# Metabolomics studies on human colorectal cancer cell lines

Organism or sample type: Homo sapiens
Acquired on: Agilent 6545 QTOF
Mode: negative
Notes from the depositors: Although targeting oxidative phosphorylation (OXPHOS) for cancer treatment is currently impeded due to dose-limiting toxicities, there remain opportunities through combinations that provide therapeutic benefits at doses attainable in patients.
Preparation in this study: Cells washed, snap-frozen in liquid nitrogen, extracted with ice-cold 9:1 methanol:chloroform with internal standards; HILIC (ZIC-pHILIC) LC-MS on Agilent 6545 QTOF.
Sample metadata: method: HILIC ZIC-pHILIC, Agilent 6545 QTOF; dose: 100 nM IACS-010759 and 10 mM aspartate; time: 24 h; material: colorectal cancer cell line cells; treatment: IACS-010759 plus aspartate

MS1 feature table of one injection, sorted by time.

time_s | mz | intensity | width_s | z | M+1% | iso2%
151 | 471.942 | 8.4e3 | 55 | - | - | -
152 | 471.966 | 4.3e3 | 20 | - | - | -
153 | 353.079 | 2.7e3 | 51 | - | - | -
153 | 164.003 | 2.5e3 | 35 | - | - | -
153 | 86.011 | 9.3e3 | 62 | - | - | -
153 | 122.968 | 3.6e3 | 47 | - | - | -
154 | 122.982 | 2.1e3 | 45 | - | - | -
155 | 208.991 | 4.4e3 | 53 | - | - | -
155 | 94.005 | 2.2e3 | 27 | - | - | -
156 | 498.977 | 3.0e3 | 18 | - | - | -
157 | 164.999 | 4.4e3 | 36 | - | - | -
157 | 218.993 | 9.2e3 | 43 | - | - | -
157 | 938.004 | 3.3e3 | 74 | - | - | -
157 | 444.996 | 3.2e3 | 5 | - | - | -
158 | 498.953 | 6.0e3 | 49 | - | - | -
159 | 581.958 | 2.1e3 | 62 | - | - | -
160 | 352.098 | 5.4e3 | 19 | - | - | -
160 | 207.995 | 3.5e3 | 55 | - | - | -
161 | 130.017 | 9.9e3 | 48 | - | - | -
161 | 130.031 | 5.2e3 | 48 | - | - | -
161 | 174.024 | 3.1e3 | 32 | - | - | -
161 | 138.941 | 2.1e3 | 40 | - | - | -
163 | 616.088 | 2.1e3 | 5 | - | - | -
163 | 166.054 | 4.5e3 | 55 | - | - | -
163 | 380.978 | 2.2e3 | 11 | - | - | -
164 | 416.111 | 4.0e3 | 8 | - | - | -
165 | 131.028 | 6.6e3 | 48 | - | - | -
165 | 234.987 | 2.3e3 | 28 | - | - | -
165 | 494.995 | 3.1e3 | 5 | - | - | -
166 | 219.011 | 5.3e3 | 47 | - | - | -
166 | 434.123 | 3.7e3 | 5 | - | - | -
166 | 115.921 | 3.2e3 | 45 | - | - | -
166 | 828.990 | 3.0e3 | 71 | - | - | -
167 | 120.053 | 5.2e3 | 15 | - | - | -
167 | 217.000 | 2.2e3 | 39 | - | - | -
167 | 163.988 | 4.8e3 | 43 | - | - | -
167 | 562.900 | 3.1e3 | 29 | - | - | -
168 | 188.939 | 2.6e3 | 39 | - | - | -
169 | 217.997 | 6.7e3 | 46 | - | - | -
169 | 251.032 | 2.4e3 | 6 | - | - | -
169 | 693.971 | 2.1e3 | 62 | - | - | -
170 | 175.021 | 3.2e3 | 39 | - | - | -
171 | 436.110 | 3.9e3 | 7 | - | - | -
172 | 164.984 | 9.5e3 | 48 | - | - | -
173 | 471.965 | 4.4e3 | 8 | - | - | -
173 | 87.007 | 9.0e3 | 44 | - | - | -
174 | 247.460 | 3.8e3 | 5 | - | - | -
176 | 87.018 | 4.3e3 | 44 | - | - | -
176 | 603.986 | 2.8e3 | 9 | - | - | -
176 | 166.070 | 2.3e3 | 43 | - | - | -
176 | 218.015 | 4.6e3 | 32 | - | - | -
176 | 105.017 | 3.9e3 | 15 | - | - | -
178 | 60.993 | 2.5e3 | 14 | - | - | -
178 | 129.021 | 3.2e3 | 47 | - | - | -
178 | 250.976 | 3.1e3 | 45 | - | - | -
178 | 132.923 | 2.7e3 | 54 | - | - | -
178 | 245.918 | 2.3e3 | 57 | - | - | -
179 | 352.076 | 1.1e4 | 48 | - | - | -
180 | 126.905 | 5.8e3 | 40 | - | - | -
180 | 135.971 | 5.1e3 | 62 | - | - | -
180 | 247.456 | 4.4e3 | 13 | - | - | -
180 | 135.985 | 3.0e3 | 64 | - | - | -
181 | 436.110 | 3.9e3 | 8 | - | - | -
181 | 126.919 | 3.2e3 | 37 | - | - | -
181 | 147.027 | 2.2e3 | 8 | - | - | -
182 | 128.021 | 9.9e3 | 22 | - | - | -
182 | 128.035 | 4.6e3 | 55 | - | - | -
182 | 342.046 | 3.8e3 | 8 | - | - | -
182 | 416.111 | 3.1e3 | 5 | - | - | -
182 | 191.019 | 3.0e3 | 10 | - | - | -
182 | 188.035 | 2.6e3 | 16 | - | - | -
182 | 120.053 | 6.0e3 | 22 | - | - | -
184 | 793.504 | 3.6e3 | 4 | - | - | -
185 | 794.511 | 4.8e3 | 3 | - | - | -
185 | 111.001 | 2.8e3 | 65 | - | - | -
185 | 113.061 | 2.7e3 | 11 | - | - | -
185 | 250.978 | 2.4e3 | 13 | - | - | -
186 | 904.615 | 2.9e3 | 10 | 1 | 72 | -
186 | 494.993 | 4.1e3 | 5 | - | - | -
186 | 444.997 | 3.6e3 | 3 | - | - | -
186 | 906.628 | 3.2e3 | 24 | - | - | -
187 | 694.956 | 5.2e3 | 110 | - | - | -
188 | 238.127 | 3.2e3 | 28 | - | - | -
188 | 223.188 | 3.2e3 | 19 | - | - | -
188 | 902.592 | 2.1e3 | 6 | - | - | -
188 | 560.899 | 4.5e3 | 11 | - | - | -
188 | 594.990 | 2.8e3 | 5 | - | - | -
189 | 394.997 | 3.6e3 | 7 | - | - | -
189 | 99.045 | 2.8e3 | 12 | - | - | -
190 | 295.002 | 2.3e3 | 10 | - | - | -
190 | 66.020 | 2.8e3 | 22 | - | - | -
191 | 699.978 | 4.2e3 | 26 | - | - | -
191 | 331.001 | 2.8e3 | 53 | - | - | -
191 | 904.647 | 2.3e3 | 9 | - | - | -
191 | 799.541 | 2.3e3 | 14 | - | - | -
191 | 907.632 | 2.2e3 | 9 | - | - | -
192 | 489.301 | 4.6e3 | 11 | - | - | -
192 | 797.536 | 3.3e3 | 19 | - | - | -
192 | 535.282 | 2.9e3 | 14 | - | - | -
192 | 489.276 | 8.1e3 | 20 | 1 | 35 | -
